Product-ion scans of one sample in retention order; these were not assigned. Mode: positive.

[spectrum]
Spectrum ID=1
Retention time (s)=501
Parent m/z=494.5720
#Peak m/z;intensity
494.568;999
98.985;122
215.094;67
274.972;67
413.384;65
177.116;62
224.999;60
234.182;57
170.974;53
439.236;53
476.460;53
393.193;50
214.160;43

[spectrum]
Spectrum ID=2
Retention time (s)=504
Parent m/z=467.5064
#Peak m/z;intensity
126.026;999
401.865;773
223.121;735
284.816;660
227.183;603
242.242;603
134.086;547
84.082;471
464.520;471
440.093;452
159.119;434
270.314;434
125.102;415
306.122;415
153.128;396
424.964;396
215.179;377
465.892;321

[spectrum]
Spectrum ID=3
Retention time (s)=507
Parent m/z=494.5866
#Peak m/z;intensity
98.985;999
176.082;288
247.041;263
447.911;263
267.169;203
284.804;186
454.969;178
466.525;178
155.008;169
223.149;152
281.291;152
421.054;152
492.456;152
492.552;144

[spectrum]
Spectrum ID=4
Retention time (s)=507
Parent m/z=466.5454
#Peak m/z;intensity
128.016;999
126.017;755
391.258;707
283.262;682
463.796;634
345.164;609
293.131;561
420.042;561
198.919;512
450.094;512
464.311;512
151.086;487
337.751;487
213.158;463
270.270;463
464.664;439

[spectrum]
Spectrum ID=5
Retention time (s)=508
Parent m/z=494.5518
#Peak m/z;intensity
98.982;999
285.175;457
116.996;423
187.040;389
322.945;356
325.262;356
379.939;322
492.554;305
230.939;288
365.173;271

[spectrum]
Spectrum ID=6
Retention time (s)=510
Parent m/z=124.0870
#Peak m/z;intensity
124.087;999
83.059;28

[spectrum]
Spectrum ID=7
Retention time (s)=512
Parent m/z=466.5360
#Peak m/z;intensity
466.537;999
282.287;107
126.024;104
207.033;81
283.196;81
113.134;78
270.131;67
241.152;63
164.111;61
449.348;48
451.303;46
223.066;44
178.126;41
464.512;41
464.430;39
109.094;35
386.311;35

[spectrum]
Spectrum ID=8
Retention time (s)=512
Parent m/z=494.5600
#Peak m/z;intensity
494.564;999
98.984;120
242.289;80
492.549;80
417.336;47
147.121;42
116.998;40
302.238;38
225.081;35
337.995;35
181.155;32
490.346;32
266.274;29
447.435;29
155.014;27
205.110;27
267.829;27
283.155;27

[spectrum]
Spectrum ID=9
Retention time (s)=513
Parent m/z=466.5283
#Peak m/z;intensity
455.840;999
239.151;949
464.283;924
383.307;799
135.084;749
267.137;724
289.143;699
91.059;674
164.919;674
191.004;674
225.040;649
356.064;649
175.148;574
190.905;549
147.121;524
297.241;474
278.150;425

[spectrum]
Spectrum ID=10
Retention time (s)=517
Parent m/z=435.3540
#Peak m/z;intensity
98.985;999
116.991;110
267.172;74
433.300;71
433.258;52
194.990;41
268.335;39
201.015;36
419.359;35
113.135;29
147.084;28
217.003;28
133.087;27
213.012;27
314.210;26
433.172;24
155.107;21
180.979;20

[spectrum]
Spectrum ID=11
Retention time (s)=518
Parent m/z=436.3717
#Peak m/z;intensity
98.985;999
116.996;101
267.169;89
178.169;48
434.305;38
81.070;37
85.101;33
178.996;31
197.010;30
214.985;30
168.104;29
248.988;28
303.087;26
292.103;21

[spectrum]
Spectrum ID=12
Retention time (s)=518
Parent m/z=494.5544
#Peak m/z;intensity
283.175;999
438.498;808
389.412;680
492.540;680
287.815;595
155.011;574
297.203;574
417.250;553
283.064;532
302.824;510
399.016;510
98.984;446
492.321;404

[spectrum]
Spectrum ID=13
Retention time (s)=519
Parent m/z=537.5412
#Peak m/z;intensity
282.282;999
537.544;235
198.909;173
281.281;150
233.185;126
283.269;105
196.952;99
284.294;99
505.326;99
534.580;99
535.332;95
224.171;92
137.110;88
149.084;82
281.049;82
300.282;82
300.313;82
360.025;82

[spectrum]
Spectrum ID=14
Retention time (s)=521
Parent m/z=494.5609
#Peak m/z;intensity
494.567;999
98.983;157
325.269;43
425.026;37
309.120;36
254.247;35
135.115;33
247.245;33
319.320;30
491.494;30
442.385;29
435.291;28
348.101;27
444.460;27
162.906;25
267.176;25
268.295;25
457.351;25

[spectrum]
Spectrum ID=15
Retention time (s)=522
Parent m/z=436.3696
#Peak m/z;intensity
98.984;999
116.996;183
98.923;41
434.299;38
197.017;37
120.078;34
283.087;31
247.007;27
268.089;26
216.980;25
233.152;25
98.957;23
123.120;23
180.008;23
224.243;23
229.008;23
229.996;23
194.994;22

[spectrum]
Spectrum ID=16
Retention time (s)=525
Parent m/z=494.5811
#Peak m/z;intensity
492.547;999
98.984;560
492.510;524
320.862;463
111.118;402
400.231;402
148.054;378
343.808;366
450.376;366
396.989;341
99.988;317
492.477;317
89.055;292
234.160;280
478.285;280
161.024;268
162.907;256
219.011;256

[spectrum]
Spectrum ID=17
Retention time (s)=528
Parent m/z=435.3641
#Peak m/z;intensity
98.985;999
433.298;118
116.995;100
229.002;77
267.177;75
210.990;52
197.011;46
247.012;38
281.102;33
268.093;30
213.003;29
214.988;29
100.987;27
200.023;26
286.084;25
80.974;23
198.988;23
95.090;22

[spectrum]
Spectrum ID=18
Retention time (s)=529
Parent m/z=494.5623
#Peak m/z;intensity
494.566;999
465.377;45
492.583;41
394.667;40
87.046;37
338.360;37
187.047;36
178.116;32
267.184;32
270.315;32
416.977;32
305.966;29
382.406;29
435.184;29
438.349;29
208.176;28
474.242;26
162.952;25

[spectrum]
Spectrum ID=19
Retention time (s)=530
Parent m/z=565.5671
#Peak m/z;intensity
565.571;999
282.279;569
310.313;530
117.089;310
299.301;236
300.296;210
311.318;178
186.123;171
284.299;165
81.031;158
563.495;142
562.333;123
327.334;116
298.285;113
171.068;110
268.264;110
563.354;103
328.343;100

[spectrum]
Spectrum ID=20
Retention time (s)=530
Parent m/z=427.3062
#Peak m/z;intensity
427.300;999
241.226;149
424.323;139
193.132;122
187.098;112
425.172;105
165.097;98
201.019;91
387.298;78
109.108;75
425.460;75
258.886;71
83.021;64
271.210;61
410.112;61
385.231;58
317.994;54

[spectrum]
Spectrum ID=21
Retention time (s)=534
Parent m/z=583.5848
#Peak m/z;intensity
564.572;999
284.293;216
419.197;127
377.909;123
217.179;113
240.877;113
280.299;110
317.983;110
179.143;107
233.179;107
298.295;107
414.434;107
557.764;103
248.927;100
532.755;100
123.115;97
377.369;97
261.168;90

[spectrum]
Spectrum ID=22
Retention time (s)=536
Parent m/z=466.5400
#Peak m/z;intensity
466.535;999
437.254;64
140.031;63
464.307;58
323.281;56
223.061;52
336.273;46
341.285;46
126.025;44
140.972;42
154.976;41
213.202;36
242.281;34
302.143;34
446.296;34
259.242;32
249.236;30
295.243;30

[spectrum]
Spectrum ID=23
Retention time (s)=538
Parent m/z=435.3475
#Peak m/z;intensity
98.985;999
116.994;133
267.175;81
85.102;53
118.998;43
215.984;32
433.304;30
416.211;21

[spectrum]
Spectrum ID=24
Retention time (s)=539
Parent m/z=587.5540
#Peak m/z;intensity
587.547;999
585.434;105
476.196;94
273.195;69
89.059;63
566.583;60
350.264;58
521.285;58
242.273;52
427.274;51
327.982;49
248.852;47
584.537;47
117.095;45
193.139;45
425.302;45
467.834;45
531.247;43

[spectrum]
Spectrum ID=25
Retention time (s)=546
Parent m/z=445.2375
#Peak m/z;intensity
443.341;999
443.306;601
355.183;495
209.097;368
269.142;349
259.118;301
124.089;281
140.048;271
167.029;271
201.074;271
399.234;271
443.256;252
443.139;223
132.089;213
339.811;213
366.846;204
247.144;184
107.968;175

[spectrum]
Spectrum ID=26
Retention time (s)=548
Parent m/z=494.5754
#Peak m/z;intensity
98.984;999
453.334;500
187.044;305
438.507;211
270.320;205
309.057;172
284.787;161
101.901;150
268.172;150
450.135;150
267.167;144
477.809;144
115.077;139
195.891;133
217.157;133
450.218;133
454.337;128
270.248;122

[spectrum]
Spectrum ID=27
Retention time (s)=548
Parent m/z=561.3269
#Peak m/z;intensity
282.280;999
310.311;872
281.297;211
327.337;154
309.327;135
559.383;132
299.306;123
561.326;120
311.312;54
283.282;30
559.510;22

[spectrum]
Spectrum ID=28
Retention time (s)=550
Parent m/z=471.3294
#Peak m/z;intensity
471.326;999
147.121;107
468.544;107
469.322;95
133.087;92
81.069;82
163.006;76
282.272;70
453.356;63
98.983;60
303.832;60
468.426;60
284.813;57
469.543;54
469.372;51

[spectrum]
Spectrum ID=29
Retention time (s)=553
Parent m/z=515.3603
#Peak m/z;intensity
431.352;999
190.897;921
513.516;545
432.371;532
513.355;506
513.239;467
251.139;415
283.261;415
256.261;402
311.295;402
512.408;376
168.922;350
268.847;350
221.116;337
157.105;298
159.067;298
181.947;298
269.946;298

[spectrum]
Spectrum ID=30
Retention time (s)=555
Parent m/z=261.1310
#Peak m/z;intensity
261.132;999
236.856;74
123.079;72
80.950;62
180.155;62
150.137;57

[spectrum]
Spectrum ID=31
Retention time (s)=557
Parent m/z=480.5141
#Peak m/z;intensity
480.518;999
87.050;183
198.193;121
284.185;114
229.233;103
284.298;103
312.325;93
308.284;90
294.918;86
390.804;86
478.433;86
274.170;83
242.291;79
415.313;76
465.213;76
435.364;72
477.352;72
256.258;69

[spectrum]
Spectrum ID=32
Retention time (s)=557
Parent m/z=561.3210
#Peak m/z;intensity
282.279;999
310.310;539
559.385;413
559.524;226
281.293;185
124.085;134
311.312;76
515.339;76
327.339;71
299.326;64
546.556;62
475.314;58
516.305;48
190.905;46
351.256;46
195.167;42
251.039;42
401.244;42

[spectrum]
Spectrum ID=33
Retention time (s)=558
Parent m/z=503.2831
#Peak m/z;intensity
503.285;999
501.302;135
501.335;98
339.294;84
235.213;82
457.275;73
180.912;68
417.260;68
416.164;62
444.376;62
265.104;53
335.210;53
447.218;51
459.827;51
263.165;48
448.550;45
501.435;45

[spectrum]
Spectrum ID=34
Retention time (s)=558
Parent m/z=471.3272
#Peak m/z;intensity
471.328;999
469.319;219
468.547;97
333.062;76
468.410;76
469.369;65
275.120;61
448.435;61
119.092;59
236.006;53
133.061;51
380.960;48
137.006;44
426.341;42
468.372;42
315.259;40
212.229;38
468.336;38

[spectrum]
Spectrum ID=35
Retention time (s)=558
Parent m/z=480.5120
#Peak m/z;intensity
480.519;999
123.119;202
159.079;133
80.952;124
203.129;111
478.432;107
116.108;101
264.272;101
315.188;98
176.105;94
86.958;91
87.045;85
311.130;81
135.119;78
170.057;78
478.214;78
276.040;75
378.995;75

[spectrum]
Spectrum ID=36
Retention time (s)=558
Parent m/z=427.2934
#Peak m/z;intensity
165.093;999
386.991;744
337.800;674
384.198;651
424.270;651
93.070;627
141.053;627
211.060;627
257.282;627
289.209;581
425.296;581
262.074;558
287.023;558
424.482;558
402.749;488
313.216;465
369.148;465
425.453;465

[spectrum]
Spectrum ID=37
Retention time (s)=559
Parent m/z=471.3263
#Peak m/z;intensity
471.327;999
468.546;137
271.204;108
469.447;95
190.905;78
364.007;72
461.759;68
397.192;63
253.141;61
381.058;57
155.009;51
307.024;51
184.104;49
353.156;46
468.994;46
469.235;40
469.278;38
469.324;38

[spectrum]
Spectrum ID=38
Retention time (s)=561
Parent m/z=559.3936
#Peak m/z;intensity
87.045;999
515.309;604
225.115;406
556.526;384
299.308;340
302.315;340
357.343;340
557.367;329
103.041;318
557.532;318
415.232;307
258.891;297
303.065;297
441.318;297
556.465;297
245.124;285
272.983;285
282.275;274

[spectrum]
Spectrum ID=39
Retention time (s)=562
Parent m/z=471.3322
#Peak m/z;intensity
471.328;999
468.366;78
119.088;72
469.208;66
409.186;62
189.021;58
187.039;56
257.158;54
469.126;52
121.099;50
455.065;50
469.312;50
415.205;45
91.055;43
440.859;43
469.425;43
397.903;41
423.326;39

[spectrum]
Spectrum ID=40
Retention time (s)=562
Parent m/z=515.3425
#Peak m/z;intensity
290.827;999
178.889;913
512.419;913
471.329;782
190.907;652
495.435;652
98.968;630
256.263;630
512.503;630
407.057;608
350.270;587
84.045;565
225.173;565
422.469;543
303.115;521
378.922;521
513.382;521
98.985;500

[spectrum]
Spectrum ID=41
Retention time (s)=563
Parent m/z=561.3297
#Peak m/z;intensity
561.323;999
559.382;790
282.279;526
310.310;439
559.518;280
281.295;152
309.322;149
559.465;131
558.547;123
308.293;86
552.002;78
133.098;71
559.136;71
391.061;63
136.048;60
344.907;60
515.321;60
203.126;58

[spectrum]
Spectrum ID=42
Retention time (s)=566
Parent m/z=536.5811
#Peak m/z;intensity
282.280;999
536.574;595
281.301;173
299.313;118
479.315;91
284.296;84
283.285;82
431.360;74
115.078;66
282.821;65
534.613;63
205.108;59
457.270;59
533.339;59
270.174;55
285.273;55
206.876;53
244.169;53

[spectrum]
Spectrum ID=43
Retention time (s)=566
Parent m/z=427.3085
#Peak m/z;intensity
427.302;999
424.487;79
382.926;70
165.101;60
258.891;60
425.284;60
146.913;58
135.092;52
303.812;52
319.299;52
383.267;50
424.378;50
167.067;48
90.977;44
193.199;41
369.125;39
141.129;35
153.169;35

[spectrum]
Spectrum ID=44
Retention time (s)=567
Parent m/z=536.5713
#Peak m/z;intensity
536.573;999
282.282;634
283.285;317
299.308;244
87.046;168
281.291;114
487.336;95
304.914;89
533.968;84
135.003;81
183.112;81
497.286;81
354.223;79
176.140;76
300.315;73
80.952;68
336.801;68
224.068;65

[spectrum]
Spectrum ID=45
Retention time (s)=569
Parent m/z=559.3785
#Peak m/z;intensity
559.381;999
87.044;183
557.385;95
124.088;90
556.441;84
399.231;76
205.899;69
80.950;67
117.094;67
98.971;61
514.388;50
398.956;48
393.207;44
429.284;44
518.973;44
187.117;42
556.371;42
557.749;42

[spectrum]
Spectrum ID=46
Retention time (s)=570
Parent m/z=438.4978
#Peak m/z;intensity
438.503;999
98.986;713
87.046;227
400.965;102
373.243;92
395.271;92
397.002;74
116.995;72
177.170;72
436.056;72
235.155;69
187.040;66
204.129;66
421.342;66
100.993;64
239.140;64
289.121;64
323.160;64

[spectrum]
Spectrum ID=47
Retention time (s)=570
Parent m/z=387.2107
#Peak m/z;intensity
385.260;999
327.156;233
162.009;227
341.189;227
236.054;183
239.118;172
297.082;161
139.080;150
295.182;150
323.020;144
385.126;139
180.875;133
330.339;128
348.280;128
369.166;122
255.142;111
90.976;105
190.900;105

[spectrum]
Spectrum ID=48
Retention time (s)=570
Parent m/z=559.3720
#Peak m/z;intensity
559.377;999
556.439;160
515.318;132
557.388;121
204.137;107
399.247;107
375.092;96
149.130;90
226.954;87
283.274;87
515.263;87
222.979;82
319.223;76
88.077;73
159.147;73
345.837;73
379.284;70
84.043;68

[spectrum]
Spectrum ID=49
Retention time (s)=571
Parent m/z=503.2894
#Peak m/z;intensity
503.285;999
501.341;226
359.780;81
107.975;79
444.425;79
461.287;77
397.195;75
115.075;70
176.033;70
233.046;68
441.765;68
184.873;59
181.156;54
225.113;52
269.228;52
174.012;50
500.322;50
284.824;47

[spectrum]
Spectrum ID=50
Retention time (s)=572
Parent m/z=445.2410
#Peak m/z;intensity
445.243;999
443.330;303
167.057;90
147.119;87
400.250;75
399.226;68
216.135;63
101.059;58
225.041;58
301.270;56
226.943;51
443.259;51
429.104;44
343.768;41

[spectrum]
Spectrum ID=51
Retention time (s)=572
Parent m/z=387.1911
#Peak m/z;intensity
385.261;999
341.194;483
115.101;325
369.964;281
385.207;281
350.056;236
82.945;202
118.090;202
342.195;202
341.283;191
384.196;191

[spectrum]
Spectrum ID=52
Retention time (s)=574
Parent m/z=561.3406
#Peak m/z;intensity
559.384;999
282.281;434
559.524;251
310.306;138
516.329;83
157.127;74
284.047;72
515.276;66
515.323;64
559.814;64
89.051;62
297.221;60
516.582;60
352.179;59
110.062;57
501.295;57
544.363;51
82.947;49

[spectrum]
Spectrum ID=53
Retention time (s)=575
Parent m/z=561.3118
#Peak m/z;intensity
559.380;999
282.281;614
559.513;517
310.311;237
124.088;174
515.315;127
327.341;121
559.309;97
453.351;95
281.295;92
226.126;84
229.971;76
294.244;76
297.294;76
483.013;74
190.908;71
283.232;71
321.084;71

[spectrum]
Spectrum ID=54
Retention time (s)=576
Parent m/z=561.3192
#Peak m/z;intensity
559.379;999
561.324;685
559.517;512
310.309;275
282.278;273
515.330;144
190.902;106
327.340;89
283.281;69
303.244;62
85.933;60
559.467;60
559.587;60
378.995;52
559.272;52
138.134;48
295.354;48
557.837;48

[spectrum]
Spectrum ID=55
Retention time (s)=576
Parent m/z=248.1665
#Peak m/z;intensity
124.088;999
80.949;305
125.090;115
189.115;76
206.138;54
248.165;54
165.113;48
148.090;41

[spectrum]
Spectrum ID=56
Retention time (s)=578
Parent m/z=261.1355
#Peak m/z;intensity
138.107;999
206.121;999
161.091;906
220.133;906
233.915;874
189.072;750
201.129;718
206.869;718
244.068;718
178.049;656

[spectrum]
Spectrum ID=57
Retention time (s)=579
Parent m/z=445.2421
#Peak m/z;intensity
445.241;999
443.335;317
399.235;184
336.978;121
107.965;114
443.290;90
443.199;73
402.747;58
321.306;51
338.345;39
402.115;39

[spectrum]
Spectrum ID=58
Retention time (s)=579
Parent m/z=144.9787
#Peak m/z;intensity
121.966;999
131.961;230
144.980;223
123.966;75
116.965;59
80.941;31

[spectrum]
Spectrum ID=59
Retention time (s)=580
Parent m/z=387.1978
#Peak m/z;intensity
387.201;999
385.256;338
385.292;189
341.195;181
360.785;151
342.203;84
80.947;81
115.095;67
339.334;62
198.024;59
299.049;57
237.146;51
344.985;49

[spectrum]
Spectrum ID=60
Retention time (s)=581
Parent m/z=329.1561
#Peak m/z;intensity
329.155;999
305.884;112
104.025;86
162.909;83
161.102;81
209.073;78
165.111;73
202.050;73
287.254;70
225.106;57
180.915;52
295.260;52
310.304;52
327.181;52
230.082;49
233.874;47

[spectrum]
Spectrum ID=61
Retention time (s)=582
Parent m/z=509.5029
#Peak m/z;intensity
254.248;999
509.498;947
282.281;725
271.276;318
299.307;287
283.282;255
253.263;253
281.295;245
255.256;201
310.315;169
507.331;104
226.219;83
85.105;75
272.281;68
243.242;62
300.309;62
507.521;52
272.977;48

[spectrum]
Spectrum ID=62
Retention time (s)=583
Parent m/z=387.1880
#Peak m/z;intensity
385.259;999
341.208;239
280.265;211
80.952;204
180.871;204
299.135;155
346.997;155
193.090;148
195.014;148
385.186;148
147.068;141
326.987;141
339.346;134
348.985;134
82.943;113

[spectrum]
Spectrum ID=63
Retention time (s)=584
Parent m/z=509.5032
#Peak m/z;intensity
509.507;999
282.280;703
254.249;626
283.282;276
281.300;273
299.308;273
253.263;166
310.313;135
255.252;118
225.231;106
272.975;103
184.204;100
249.130;100
494.324;92
488.515;89
506.276;86
507.281;86
125.134;83

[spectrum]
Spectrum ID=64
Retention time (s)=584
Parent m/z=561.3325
#Peak m/z;intensity
559.380;999
559.511;470
282.282;195
515.322;181
310.314;151
137.110;90
198.085;79
87.044;74
365.354;74
530.344;72
557.308;70
88.042;67
181.115;60
327.345;60
173.129;58
421.331;58
558.573;58
329.135;56

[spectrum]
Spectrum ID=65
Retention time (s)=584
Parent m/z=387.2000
#Peak m/z;intensity
387.200;999
385.256;211
385.296;62
341.186;41
385.130;39
321.252;35
323.320;35
100.071;32
138.040;32
104.993;30
296.188;27
369.124;27
243.189;26
370.316;26
371.178;22
302.969;20
323.270;20

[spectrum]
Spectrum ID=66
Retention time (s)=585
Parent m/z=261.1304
#Peak m/z;intensity
261.133;999
90.978;122
145.071;106
211.969;97
197.120;57
205.040;50
220.162;39

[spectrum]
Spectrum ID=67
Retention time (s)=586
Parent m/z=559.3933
#Peak m/z;intensity
87.044;999
556.402;685
283.147;595
556.340;460
182.072;359
342.776;348
357.064;348
497.571;348
280.831;314
486.182;314
344.769;303
251.036;292
557.096;292
150.074;269
515.318;258
557.381;258
387.242;247
172.144;236

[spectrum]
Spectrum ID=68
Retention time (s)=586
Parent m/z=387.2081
#Peak m/z;intensity
385.256;999
385.297;751
341.200;742
217.039;295
339.223;266
353.281;266
217.068;247
270.172;238
137.130;228
339.344;228
205.016;200
318.999;190
341.992;181
339.320;171
381.992;152

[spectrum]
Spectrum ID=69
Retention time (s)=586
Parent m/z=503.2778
#Peak m/z;intensity
503.282;999
457.277;156
458.282;103
124.122;96
501.341;89
326.357;79
87.042;72
338.203;70
501.514;65
139.072;61
310.921;61
121.101;58
165.932;58
422.997;58
92.048;56
500.269;56
501.457;56
268.300;54

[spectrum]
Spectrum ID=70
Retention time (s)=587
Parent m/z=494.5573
#Peak m/z;intensity
492.460;999
95.088;749
318.789;553
380.157;553
453.343;553
242.287;535
453.771;535
492.542;517
223.126;500
263.903;500
481.375;500
274.811;464
301.283;410
439.254;410
421.208;375
489.796;357
351.173;339
457.366;339

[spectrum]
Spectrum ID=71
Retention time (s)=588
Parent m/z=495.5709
#Peak m/z;intensity
495.568;999
493.543;152
493.232;134
492.207;101
174.171;95
210.103;95
437.192;95
270.314;88
276.000;85
492.537;80
492.573;77
242.284;75
283.138;70
187.041;67
479.389;67
133.103;65
487.761;65
358.943;62

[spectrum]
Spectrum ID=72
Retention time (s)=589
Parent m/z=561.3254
#Peak m/z;intensity
559.384;999
561.324;739
559.517;442
282.281;156
515.324;129
310.309;119
537.853;67
559.448;58
390.258;55
411.287;53
101.098;52
227.198;50
233.181;50
82.946;46
226.114;46
83.085;43
168.037;43
283.287;43

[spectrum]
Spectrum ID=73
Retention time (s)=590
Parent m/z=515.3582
#Peak m/z;intensity
515.351;999
101.061;84
467.364;70
451.011;66
513.388;66
97.026;64
513.349;64
411.243;60
167.054;58
158.964;54
176.974;54
248.163;54
323.020;54
175.055;52
283.276;50
513.500;48
84.045;46
347.871;46

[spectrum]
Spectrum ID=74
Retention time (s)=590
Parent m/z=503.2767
#Peak m/z;intensity
503.283;999
399.231;184
501.333;143
501.366;129
457.285;87
401.227;76
487.467;74
333.208;62
335.205;60
361.326;51
395.203;51
457.227;51
132.090;44
337.221;41
437.186;41
500.386;39

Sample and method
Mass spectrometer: maXis
Study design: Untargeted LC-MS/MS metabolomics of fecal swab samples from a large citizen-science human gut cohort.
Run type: blank
Title: AmericanGut3K dataset
Tags: Fecal
